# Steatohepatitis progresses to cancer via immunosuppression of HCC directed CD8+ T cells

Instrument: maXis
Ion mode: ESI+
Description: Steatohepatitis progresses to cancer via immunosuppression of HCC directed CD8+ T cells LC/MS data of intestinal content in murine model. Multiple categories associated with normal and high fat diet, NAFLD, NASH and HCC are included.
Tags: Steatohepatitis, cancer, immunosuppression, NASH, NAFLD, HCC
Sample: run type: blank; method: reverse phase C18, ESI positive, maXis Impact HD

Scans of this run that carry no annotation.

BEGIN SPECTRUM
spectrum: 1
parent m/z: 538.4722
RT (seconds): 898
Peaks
{404.0824, 18}
{471.7570, 17}
{475.1216, 29}
{478.8328, 18}
{493.1356, 24}
{494.1303, 24}
{498.4942, 100}
{498.9893, 22}
{507.5001, 77}
{516.4903, 23}
END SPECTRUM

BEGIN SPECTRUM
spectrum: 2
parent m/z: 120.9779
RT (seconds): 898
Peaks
{89.9639, 21}
{90.9464, 35}
{96.0113, 14}
{99.9488, 100}
{113.9646, 84}
{114.9592, 12}
{115.0082, 14}
{117.9592, 30}
{118.9667, 45}
{119.0897, 14}
END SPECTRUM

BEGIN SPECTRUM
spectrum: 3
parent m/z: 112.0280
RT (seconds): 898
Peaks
{77.9997, 12}
{87.0054, 100}
{88.0064, 10}
{90.9481, 13}
{96.0103, 52}
{97.0099, 17}
{99.0144, 9}
{99.9486, 17}
{100.9439, 4}
{106.0147, 7}
END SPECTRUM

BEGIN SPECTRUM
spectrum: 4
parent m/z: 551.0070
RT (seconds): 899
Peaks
{115.9579, 18}
{133.9702, 17}
{247.9329, 13}
{517.9844, 9}
{525.9973, 18}
{526.9896, 100}
{527.4922, 45}
{527.9956, 27}
{528.4897, 8}
{536.9938, 18}
END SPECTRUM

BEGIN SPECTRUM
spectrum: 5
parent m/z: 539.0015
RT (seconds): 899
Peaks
{229.0810, 19}
{229.9148, 20}
{377.8059, 17}
{475.1156, 18}
{487.3472, 18}
{498.4936, 40}
{498.9933, 32}
{499.1164, 18}
{507.5027, 100}
{508.0041, 21}
END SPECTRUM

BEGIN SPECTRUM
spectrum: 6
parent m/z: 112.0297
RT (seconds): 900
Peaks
{78.0005, 10}
{87.0053, 100}
{88.0053, 11}
{90.9484, 16}
{96.0103, 52}
{97.0103, 19}
{99.0136, 5}
{99.9484, 17}
{100.9440, 4}
{106.0150, 9}
END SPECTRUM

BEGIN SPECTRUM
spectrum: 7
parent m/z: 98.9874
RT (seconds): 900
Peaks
{77.0033, 4}
{78.0021, 3}
{79.0016, 3}
{86.0071, 20}
{87.0053, 100}
{88.0062, 10}
{89.0017, 3}
{90.9485, 20}
{96.0105, 37}
{97.0105, 17}
END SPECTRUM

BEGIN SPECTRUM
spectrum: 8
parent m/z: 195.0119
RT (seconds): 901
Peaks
{116.9602, 14}
{141.9771, 14}
{146.9750, 20}
{155.9709, 46}
{164.9836, 100}
{165.9806, 14}
{170.9723, 16}
{172.9822, 15}
{173.9845, 44}
{192.9789, 14}
END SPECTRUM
